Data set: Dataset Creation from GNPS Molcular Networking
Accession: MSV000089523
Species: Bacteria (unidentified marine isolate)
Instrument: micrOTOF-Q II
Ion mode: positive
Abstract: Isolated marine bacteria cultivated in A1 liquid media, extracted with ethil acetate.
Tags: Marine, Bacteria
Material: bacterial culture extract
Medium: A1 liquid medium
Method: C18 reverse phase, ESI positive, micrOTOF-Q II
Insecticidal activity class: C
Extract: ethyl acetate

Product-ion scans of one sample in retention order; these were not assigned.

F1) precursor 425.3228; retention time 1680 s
#m/z;Intensität
423.3051;999
365.1940;41
285.1660;23
281.1263;14
121.0588;30
105.0643;11
101.0554;32

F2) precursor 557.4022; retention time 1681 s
#m/z;Intensität
555.3132;472
554.3549;406
543.3970;565
540.4326;313
538.4200;368
519.2923;307
505.0560;384
424.2967;741
423.3070;999
415.2528;362
355.1959;318
308.0233;412
305.2327;746
303.2605;329
297.2360;307
292.2228;390
291.2073;434
277.2124;428
273.1550;489
272.1564;631
270.0355;373
91.0539;373

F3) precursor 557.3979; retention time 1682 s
#m/z;Intensität
555.3492;527
554.3472;304
543.3825;827
539.4239;218
524.2591;218
519.2863;382
441.3252;363
424.3199;491
423.3111;935
355.2019;867
317.2525;263
316.1679;236
291.2283;999
272.1585;413
269.1718;327
149.1030;227
131.0715;227
130.0396;213
118.0774;213
105.0568;245
101.0578;345
95.0763;223

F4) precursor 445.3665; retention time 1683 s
#m/z;Intensität
443.3282;999
428.3542;172
427.3431;329
426.3271;376
409.3254;105
385.3452;214
361.2718;134
350.2841;119
341.3157;282
306.2468;179
305.2577;154
292.2290;183
287.1717;172
286.1745;324
285.1613;500
277.2100;141
263.1738;103
262.2111;188
261.2183;136
133.0855;118
121.0674;119
105.0626;232

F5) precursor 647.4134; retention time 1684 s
#m/z;Intensität
647.4066;999
645.3962;68
631.4335;22
529.0236;17
510.4232;20
486.3940;26
485.3499;39
484.3922;18
445.3717;24
430.3636;16
426.2296;17
423.1992;17
414.3140;18
379.2558;20
373.1112;26
369.1341;15
323.2242;18
307.1313;16
305.2534;19
281.2211;16
130.0465;22
118.8899;16

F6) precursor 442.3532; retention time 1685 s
#m/z;Intensität
440.2751;103
427.3411;139
425.3311;192
349.2709;226
343.3283;115
324.0807;130
306.2332;163
305.2445;507
301.2623;138
291.2266;999
289.2091;106
286.1876;132
285.1653;871
271.1552;255
262.2282;168
261.2174;488
121.0627;310
119.0834;161
107.0789;200
105.0722;136
103.0525;102
91.0495;115

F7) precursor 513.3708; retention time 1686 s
#m/z;Intensität
513.3676;300
511.3380;805
510.5619;974
499.3612;637
481.3589;475
377.2490;431
359.2116;799
341.2894;319
335.2593;319
327.1876;799
305.3367;400
293.1656;562
291.2175;300
277.2074;562
271.1501;986
135.0941;331
111.0678;300
109.1008;805
107.0807;943
105.0693;524
99.0364;312
95.0789;999

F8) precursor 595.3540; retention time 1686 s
#m/z;Intensität
595.3578;999
593.4155;90
592.5936;11
592.3979;24
592.0848;12
560.3837;14
423.2847;18
395.2763;11
356.4037;11
353.1634;11
336.1680;11
332.0497;11
329.1993;10
301.1006;14
299.2568;10
293.2527;10
291.2044;11
283.2841;11
274.1332;11
122.0534;12
121.0174;14
118.8526;23

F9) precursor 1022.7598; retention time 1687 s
#m/z;Intensität
1022.7484;999
1006.7154;91
815.4706;62
755.5195;69
639.4621;66
626.3938;94
593.5396;60
581.4313;86
563.5499;81
563.4031;84
430.9211;59
423.2916;63
407.2843;141
374.2827;77
349.2464;80
344.2196;66
341.2188;68
309.9600;60
295.1733;62
291.2141;86
287.1200;68
117.0814;60

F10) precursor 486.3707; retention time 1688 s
#m/z;Intensität
470.3493;100
469.3452;497
441.3177;137
345.2755;67
343.2060;128
335.2536;241
329.1947;308
316.1823;91
315.1774;507
311.1801;297
306.2468;180
305.2464;999
292.2353;90
291.2271;320
287.2322;73
261.2141;105
133.0894;85
121.0613;215
119.0709;86
118.0743;71
105.0694;89
91.0476;92

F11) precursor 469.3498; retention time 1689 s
#m/z;Intensität
467.4429;86
467.3204;211
450.4699;77
435.2631;84
430.2807;82
391.2777;82
344.0377;77
331.2312;156
329.1917;84
321.3545;75
321.2298;101
311.1837;158
299.2529;999
291.2370;392
289.2303;74
283.1649;79
275.1213;93
121.0659;309
107.0458;117
105.0668;269
103.0498;117
98.9784;161

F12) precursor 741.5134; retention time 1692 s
#m/z;Intensität
741.5042;999
739.4991;435
733.5046;238
732.9996;665
628.4954;222
602.4255;266
550.4759;266
540.4282;211
425.3227;233
423.2947;227
353.2911;203
353.2148;230
350.2705;298
338.1045;222
329.2983;452
285.2795;235
283.1845;230
270.0258;271
265.1589;367
133.0824;241
117.0954;211
111.1116;235

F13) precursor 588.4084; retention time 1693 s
#m/z;Intensität
588.4081;999
586.4375;23
573.4170;30
571.3871;51
451.3430;17
448.2613;20
445.2394;42
427.2844;22
410.3382;17
361.2305;21
360.2166;17
359.2324;29
339.0938;20
335.2503;103
327.2886;22
292.2224;28
291.2358;152
289.2107;16
279.1523;19
274.2245;23
121.0641;58
95.0764;17

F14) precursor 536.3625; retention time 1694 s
#m/z;Intensität
536.3610;999
449.2474;40

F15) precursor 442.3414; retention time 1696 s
#m/z;Intensität
426.3148;86
425.3245;362
349.2687;248
305.2493;450
299.1649;139
292.2319;181
291.2310;999
286.1701;266
285.1677;963
272.1434;94
271.1515;700
262.2208;75
261.2223;270
249.1400;68
121.0611;450
119.0785;112
118.0785;68
117.0719;132
105.0698;205
103.0531;71
93.0678;131
91.0515;234

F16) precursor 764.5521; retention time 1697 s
#m/z;Intensität
764.5471;999
762.5819;18
749.5420;15
748.5131;55
747.5179;131
671.4817;23
614.4263;51
613.4265;133
573.4006;16
555.3945;22
424.3058;13
423.2937;11
335.2518;32
323.1757;15
317.2534;13
292.2325;11
291.2281;73
279.1623;13
273.2344;12
133.0771;13
130.0364;12
121.0635;26

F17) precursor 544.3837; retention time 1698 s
#m/z;Intensität
544.3782;999
542.1616;95
541.5930;27
528.3743;28
527.4590;28
485.3366;29
481.2155;27
442.3055;31
441.3123;74
403.2629;34
401.2173;44
336.2677;57
335.2433;67
315.1781;132
311.1807;33
292.2286;55
292.0483;108
291.2272;71
121.0684;42
108.0541;32
92.0522;38
87.0421;29

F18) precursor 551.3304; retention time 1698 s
#m/z;Intensität
551.3311;999
549.3471;91
548.3342;14
536.5410;7
512.5980;7
461.2763;8
451.2397;8
442.2608;7
441.3148;7
420.4643;8
417.2646;8
406.2969;14
376.3612;7
357.1250;10
336.3285;9
334.2047;9
323.2190;7
322.3083;7
313.3109;7
279.2651;9
270.0163;14
109.1084;7

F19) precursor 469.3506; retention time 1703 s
#m/z;Intensität
467.2522;236
466.5417;421
455.3460;264
452.3354;253
435.2419;286
433.3407;595
415.3032;426
336.2428;269
315.2751;241
307.2514;247
299.2574;999
298.2956;253
291.2332;775
285.1677;241
283.1686;545
277.2111;382
270.0453;286
143.0705;269
131.0864;230
119.0753;466
102.0630;286
91.0478;426

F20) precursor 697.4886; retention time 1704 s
#m/z;Intensität
695.5002;332
689.4788;484
688.9693;597
523.4239;307
505.4062;537
397.2313;293
377.2242;339
371.7767;290
353.2157;519
350.4068;275
350.2693;424
338.0931;290
329.3018;879
328.7469;332
328.2899;311
327.7614;561
327.1842;261
309.1870;561
285.2727;999
275.2119;445
133.0855;522
117.0916;275

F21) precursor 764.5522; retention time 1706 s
#m/z;Intensität
764.5458;999
749.5303;16
748.5232;69
747.5205;129
672.4766;16
671.4655;25
631.4163;11
615.4316;12
614.4296;60
613.4248;145
573.3844;11
555.3824;15
488.2862;12
487.2919;15
335.2556;20
333.2448;16
317.2458;12
292.2339;10
291.2286;56
133.0837;16
131.0739;11
121.0671;39

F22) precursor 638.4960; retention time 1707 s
#m/z;Intensität
636.4235;20
635.4390;19
604.4425;25
603.4626;29
586.4425;32
585.4539;66
479.2617;26
374.2717;55
373.2723;418
357.2612;47
356.2649;258
355.2621;999
355.0719;22
353.2512;20
337.2549;31
287.2099;17
241.1822;19
130.0374;19
121.1051;20
109.0969;35
107.0853;19
95.0817;18

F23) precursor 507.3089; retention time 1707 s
#m/z;Intensität
507.3040;999
505.4584;31
505.3031;147
503.6106;14
500.2025;13
491.3327;14
490.2606;15
471.3375;23
460.3200;13
457.3247;13
453.3382;14
447.1407;13
417.0974;18
373.1109;27
337.1153;13
314.2474;15
305.2274;13
117.0991;17
110.0527;29
107.0769;16
105.0680;21
95.0739;15

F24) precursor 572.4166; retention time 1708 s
#m/z;Intensität
558.4084;136
557.3974;592
482.3503;79
481.3466;396
431.2596;93
371.2216;87
356.2140;136
355.2089;999
337.2037;84
336.2621;87
335.2572;362
331.2574;92
315.1844;72
292.2343;78
291.2300;470
269.1732;156
135.0798;71
133.0816;83
121.0617;220
119.0711;78
107.0512;124
105.0675;82

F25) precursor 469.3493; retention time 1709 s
#m/z;Intensität
467.5185;224
467.2832;358
454.3439;166
452.4874;177
451.3709;191
432.8487;150
427.2382;147
357.1394;339
335.2595;227
321.2258;147
299.2985;202
291.2373;999
277.2065;306
262.2901;136
149.1001;150
147.0784;156
121.0607;221
118.0751;295
107.0410;221
105.0664;440
98.9950;180
91.0470;191

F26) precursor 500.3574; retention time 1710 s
#m/z;Intensität
500.3507;999
498.2768;320
485.3377;289
481.3592;112
469.3604;150
398.2988;133
397.2839;316
364.2585;104
358.1573;110
357.1930;426
335.2474;297
315.1732;262
291.2368;696
273.2136;104
271.1489;249
247.2025;112
121.0687;162
112.1037;110
108.0895;104
91.0512;376
89.0401;133
87.0411;388

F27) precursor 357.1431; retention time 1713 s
#m/z;Intensität
357.1419;999
355.2780;469
354.8741;22
353.9417;11
353.2299;24
341.2352;23
338.3390;66
337.8543;14
331.1917;27
321.2758;57
312.1019;28
303.3078;12
301.7325;18
296.2451;34
273.1680;16
270.0257;49
112.0870;9
109.0943;30
102.0448;37
95.0788;35
92.0499;42
66.8976;25

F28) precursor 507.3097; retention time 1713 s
#m/z;Intensität
507.3040;999
505.3114;243
504.8175;7
504.3541;11
493.4586;8
491.4744;6
469.3285;6
468.2918;6
461.3668;6
455.2957;7
449.2749;8
437.3176;9
425.2218;7
423.3135;10
388.3040;7
373.1135;25
372.2429;7
352.2072;7
291.2290;6
279.1609;6
125.1019;8
105.0714;8

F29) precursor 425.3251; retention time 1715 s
#m/z;Intensität
423.8047;18
423.3070;999
407.3211;17
365.2018;67
357.1367;62
355.2564;15
339.2806;22
327.1259;15
301.1391;19
292.2460;33
291.2265;233
288.2522;16
277.2161;26
149.0314;20
131.0849;16
122.1126;22
113.0674;18
112.0789;21
111.0430;18
107.0774;21
106.0658;15
89.0330;17

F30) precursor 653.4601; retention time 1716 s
#m/z;Intensität
651.4025;250
644.9398;285
636.3781;172
485.2756;163
435.3422;165
397.2372;175
357.1321;181
353.2910;151
349.7672;177
330.3045;215
329.2950;433
327.7517;379
327.2004;198
317.6971;146
311.1996;167
305.7568;148
286.2686;174
285.2771;999
283.1712;215
274.1772;141
133.0901;169
130.0332;149

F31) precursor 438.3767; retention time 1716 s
#m/z;Intensität
423.3651;94
422.3409;112
421.5082;87
421.3412;373
404.9368;85
400.3493;85
381.3456;98
373.2973;78
364.3412;94
363.3061;202
357.1409;999
349.2778;92
334.2283;80
324.0705;94
323.0225;135
320.2812;94
299.1949;92
291.2262;879
261.2255;137
137.0931;83
117.0662;138
112.0753;89

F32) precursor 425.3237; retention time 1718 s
#m/z;Intensität
423.3058;999
391.2996;20
365.1825;68
319.3043;19
307.1772;19
305.2462;22
301.2626;19
301.1412;19
292.2295;45
291.2279;606
285.1991;23
277.2378;29
225.9371;19
135.0839;24
133.0850;20
121.0822;25
119.0824;26
118.0706;29
106.0692;23
105.0695;28
104.0533;24
91.0495;21

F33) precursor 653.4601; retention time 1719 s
#m/z;Intensität
651.4321;420
644.9308;485
567.4348;352
523.4211;290
479.3922;343
397.2343;508
371.7789;260
355.2498;284
353.2187;898
349.7553;349
330.3094;564
329.2968;733
309.2061;245
305.7439;352
297.2320;263
295.6905;322
285.2757;978
283.1622;281
274.1760;233
133.0838;999
113.0531;233
89.0603;248

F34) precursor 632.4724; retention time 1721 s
#m/z;Intensität
632.4682;999
616.4505;248
615.4446;401
557.3975;72
540.3901;71
539.3958;148
499.3610;166
482.3547;151
481.3456;371
414.3802;91
356.2110;114
355.2090;429
337.2029;151
336.2580;74
335.2531;308
331.2644;85
313.2004;76
305.2459;99
291.2276;174
287.2288;68
269.1714;168
121.0621;146

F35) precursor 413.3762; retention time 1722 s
#m/z;Intensität
411.3673;580
398.2942;157
396.3709;602
395.3636;999
393.3626;153
379.3013;135
376.3220;434
365.3293;149
358.2258;153
355.3122;193
347.2840;139
326.2824;175
311.2642;171
297.2614;146
271.1563;284
269.0836;139
163.1123;149
130.0773;153
110.0900;179
109.0933;135
103.0837;131
95.0815;131

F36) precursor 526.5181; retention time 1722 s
#m/z;Intensität
526.5156;999
513.3748;119
455.3342;25
437.3248;114
387.2250;36
335.2629;25
331.2702;39
327.1943;121
311.1835;440
293.1817;25
291.2290;447
287.2352;38
284.2613;39
283.2617;131
271.1596;33
270.2729;80
133.0888;28
121.0643;50
119.0503;33
107.0462;42
105.0751;32
102.0899;35

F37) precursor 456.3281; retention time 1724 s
#m/z;Intensität
441.3114;706
439.3394;222
438.3390;207
414.3621;242
413.3049;197
412.3677;202
395.3694;293
337.1841;267
335.2370;217
313.1679;434
303.2523;197
292.2398;303
291.2287;999
280.2245;252
271.1392;252
135.0647;197
129.0654;212
121.9611;242
121.0703;293
107.0830;202
107.0443;278
87.0421;389

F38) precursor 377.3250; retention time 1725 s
#m/z;Intensität
375.4436;209
375.2537;298
374.2993;477
363.2789;283
362.0711;343
361.2734;462
340.2891;611
339.8897;179
335.1780;567
309.1418;239
301.2734;775
299.2166;701
289.2556;626
264.2184;567
256.1482;343
255.2375;716
130.0366;999
101.0660;477

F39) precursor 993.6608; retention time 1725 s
#m/z;Intensität
993.6579;999
977.6085;104
976.6008;128
946.8192;75
725.4622;81
687.4409;84
686.4755;83
685.4372;151
526.3739;111
467.1084;73
455.2734;78
446.1224;80
443.3485;125
441.3040;139
440.3140;109
422.2968;140
377.3444;114
357.1455;98
342.1981;291
327.2217;460
310.2001;122
309.2135;338

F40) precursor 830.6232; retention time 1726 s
#m/z;Intensität
830.6184;999
798.4987;232
691.2976;333
672.9929;251
601.5336;245
520.1795;264
455.3526;258
437.3190;308
418.1430;232
402.2538;226
372.3663;270
357.1497;616
356.7452;295
331.3133;283
331.2212;245
317.1282;289
312.1755;258
291.2047;295
269.2121;245
107.0866;264
99.0783;258
97.0411;258

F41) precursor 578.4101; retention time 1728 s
#m/z;Intensität
578.4060;999
576.3801;31
575.4100;45
559.4083;36
558.4067;57
555.0133;28
520.1763;37
482.3442;72
413.3813;27
357.1978;52
356.2275;106
355.2696;53
330.2285;30
326.6582;35
306.7303;39
250.1418;31
154.0964;32
133.0916;38
121.0579;30
109.0960;27
105.0646;29
97.0270;28

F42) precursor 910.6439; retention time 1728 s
#m/z;Intensität
896.5350;790
892.6154;532
778.5425;516
767.6791;516
642.5051;822
639.3865;564
609.2915;596
578.4326;596
577.4315;660
507.2589;580
447.0958;999
401.3841;644
371.8979;870
364.2734;919
360.2468;612
357.1512;919
291.2233;854
283.0387;548
282.2863;564
147.0779;854
109.0917;741
101.0527;758

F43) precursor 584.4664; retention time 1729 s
#m/z;Intensität
584.4604;355
571.4122;999
569.4128;139
567.4350;125
549.3765;158
495.3761;329
455.3173;158
437.3199;334
369.2349;157
355.2073;395
349.2732;350
335.2671;225
331.2539;461
327.2738;115
311.1794;584
305.2469;328
291.2278;773
289.2133;132
287.2229;169
270.0337;175
269.1727;229
177.1126;108

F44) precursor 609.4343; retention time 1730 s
#m/z;Intensität
607.3860;289
600.9391;151
562.3254;188
549.4319;197
523.4152;148
503.3001;158
485.3003;148
441.2809;188
427.3501;282
397.2437;458
357.1347;254
353.2226;237
349.7581;171
329.3025;779
328.2664;275
309.1830;482
285.2746;999
267.1782;155
265.1670;186
177.1382;150
133.0871;842
117.0925;195

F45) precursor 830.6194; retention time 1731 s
#m/z;Intensität
830.6274;999
817.5657;121
815.6019;137
761.6483;87
657.7648;98
657.4768;101
648.0553;87
577.2908;94
559.4096;96
549.3961;103
539.4028;112
483.3813;91
407.2839;107
400.2562;112
394.2941;89
323.2459;101
270.1041;85
264.0858;101
157.1124;98
110.0509;110
109.0968;226
101.0518;89

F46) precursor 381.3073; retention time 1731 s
#m/z;Intensität
379.3288;106
379.2200;135
365.3185;999
365.2130;86
364.3498;119
363.3026;233
337.0397;102
320.1512;139
298.2682;151
288.1381;94
285.2548;127
260.3004;123
256.2350;344
250.0969;303
234.7988;135
151.1421;131
117.0614;147
116.0594;176
107.0814;168
106.0802;168
105.0666;246
95.0783;131

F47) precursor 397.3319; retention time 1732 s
#m/z;Intensität
358.1417;198
357.1427;999
306.2510;175
305.2384;480
295.2394;115
291.1945;66
283.2286;63
277.2222;103
261.2192;218
180.0993;62
165.1355;59
145.0890;68
124.9737;58
121.0634;232
119.0520;127
117.0754;91
107.0477;137
105.0668;214
104.0553;81
103.0549;283
101.0591;73
93.0680;79

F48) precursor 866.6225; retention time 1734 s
#m/z;Intensität
772.5636;475
768.4786;475
735.4551;475
706.5182;475
690.6490;500
514.2923;548
482.6528;585
475.0834;475
473.0487;524
465.3070;560
460.4867;524
426.0680;707
423.2896;548
400.1730;548
372.2218;853
358.1537;524
357.1432;999
336.3120;536
331.2552;475
319.2896;536
133.0797;609
91.0507;573

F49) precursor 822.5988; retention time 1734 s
#m/z;Intensität
822.5865;999
807.5621;190
806.5840;178
805.5397;121
689.4777;123
679.9003;149
672.4772;201
614.5007;227
613.4141;141
586.4269;115
557.3946;118
537.4702;138
504.2897;146
468.3934;132
467.3152;112
465.3321;118
424.3216;494
423.3040;810
397.3611;169
373.1376;129
357.1381;290
284.2623;132

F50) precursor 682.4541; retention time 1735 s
#m/z;Intensität
682.4506;999
680.9537;24
680.4888;30
679.4984;44
663.4634;28
662.5724;29
662.4641;45
595.3673;59
433.2291;25
417.2381;61
398.1682;33
376.1882;63
373.1222;65
357.1403;251
353.1732;26
345.1808;26
336.1603;56
335.1658;283
294.2574;42
293.2324;42
292.2232;56
91.0471;24

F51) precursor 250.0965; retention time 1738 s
#m/z;Intensität
179.0618;123
130.0386;999
115.0630;72
113.0227;218
95.0540;126
93.0570;138
63.9396;45

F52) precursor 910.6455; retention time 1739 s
#m/z;Intensität
894.9628;506
762.5909;519
669.4658;632
650.3566;443
623.9219;607
619.4410;569
617.4434;632
570.3720;519
419.1710;468
416.0180;430
403.2990;455
373.0935;999
357.0964;797
355.0587;493
327.2452;557
303.0240;430
302.0719;607
279.1125;455
273.2166;582
263.2352;430
262.1246;531
92.0521;443

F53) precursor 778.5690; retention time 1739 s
#m/z;Intensität
778.5631;999
763.5627;46
762.5458;77
761.5367;82
703.4901;49
671.4327;42
645.4038;38
637.4041;38
628.4362;57
627.4343;39
569.3941;203
427.2439;38
423.2968;58
376.1940;45
373.1136;40
356.7641;40
355.2932;37
328.7448;40
307.2492;39
305.2472;52
147.0689;39
117.0948;45

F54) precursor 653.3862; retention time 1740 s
#m/z;Intensität
651.4626;999
650.4733;231
636.3771;429
634.5954;245
486.3431;429
485.3311;396
436.2844;231
397.2530;217
377.1819;221
359.1857;415
346.1478;217
338.0865;231
316.1313;287
309.2709;259
298.2232;221
291.2363;245
283.2560;575
277.2069;212
270.0440;207
151.0691;226
97.0967;264
93.0681;250

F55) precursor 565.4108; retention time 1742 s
#m/z;Intensität
563.4243;292
548.3311;238
547.3287;190
503.3090;257
479.3817;268
397.2747;181
373.3258;219
362.2451;198
357.1385;791
353.2182;404
329.3038;485
327.7434;198
327.1942;252
309.1895;449
298.3397;260
296.3208;217
285.2766;999
283.1738;333
265.1648;306
133.0831;520
117.0909;328
111.1236;179

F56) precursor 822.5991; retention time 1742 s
#m/z;Intensität
807.5596;330
806.5762;999
711.2299;217
691.3141;226
614.4263;295
613.4081;433
487.3088;276
424.2955;300
423.3113;670
420.2034;261
371.2046;359
336.2766;207
335.2461;222
334.2271;241
331.2520;217
307.1917;310
305.2403;448
291.2273;320
275.2508;226
261.2083;256
119.0437;271
109.0971;217

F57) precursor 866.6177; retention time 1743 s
#m/z;Intensität
851.5989;378
850.5910;459
659.4330;504
658.4600;999
535.3939;558
532.3065;360
526.2220;432
509.3587;369
502.4213;495
465.2770;333
451.3171;432
422.3105;396
359.1454;378
357.1553;828
324.1902;432
309.2065;405
303.2577;369
298.1670;333
292.2497;738
291.2028;468
118.0729;540
99.0733;333

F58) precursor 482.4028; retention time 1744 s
#m/z;Intensität
480.5400;231
480.4097;237
466.3593;196
465.3748;999
419.3019;219
400.1890;145
377.3353;302
358.1740;145
357.1411;418
343.1999;347
315.2827;424
291.2343;679
285.1797;166
284.1764;154
283.1758;943
278.1187;154
271.2552;205
128.0554;148
119.1001;145
107.0473;302
105.0717;231
91.0467;178

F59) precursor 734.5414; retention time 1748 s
#m/z;Intensität
732.8239;619
732.5294;777
731.5092;214
718.5141;316
717.5090;589
697.5085;155
600.3973;181
592.5383;367
591.5036;153
584.4134;166
583.4056;617
548.3455;155
526.3725;242
525.3732;999
494.3806;186
415.2979;252
399.2383;163
375.3005;166
357.1453;240
349.2763;349
318.1981;158
106.0719;339

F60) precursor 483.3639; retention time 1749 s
#m/z;Intensität
469.3480;306
465.3765;90
343.2104;733
335.2546;999
291.2281;993
289.2204;103
287.2469;84
285.1805;76
283.1711;361
267.1579;476
161.0943;80
141.1154;76
135.0834;139
133.0889;101
121.0622;464
119.0467;228
115.0521;65
107.0519;480
105.0712;353
103.0657;80
93.0665;67
91.0490;201

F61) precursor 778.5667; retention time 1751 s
#m/z;Intensität
778.5635;999
762.5358;84
761.5308;120
685.4852;26
645.4332;26
629.4709;33
627.4538;85
587.4053;21
570.3965;48
569.5515;21
569.3939;117
487.2864;21
482.3680;28
444.2685;21
439.2849;23
382.2745;22
375.2865;32
357.2204;26
291.2236;42
287.2434;23
261.2141;65
119.0909;24

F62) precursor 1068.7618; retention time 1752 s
#m/z;Intensität
1068.7596;999
760.4594;76
757.4606;72
755.5179;61
739.4656;60
661.2819;53
601.2796;56
510.3732;59
493.1336;61
418.2191;54
373.1256;53
359.2377;54
358.1568;65
357.1388;59
351.3029;67
341.2978;62
316.0978;58
270.0345;107
266.2295;53
142.0516;54
133.0871;99
95.0480;62

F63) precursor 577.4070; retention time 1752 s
#m/z;Intensität
575.4145;42
533.3954;27
483.3584;36
482.3551;33
455.3110;27
435.2999;38
416.3524;37
415.3533;98
406.1947;32
399.3329;57
398.3445;250
397.3436;999
357.1284;46
335.2492;40
315.1912;28
277.2134;61
267.2338;30
121.0573;64
109.0967;28
97.0978;34
93.0718;26
91.0564;28
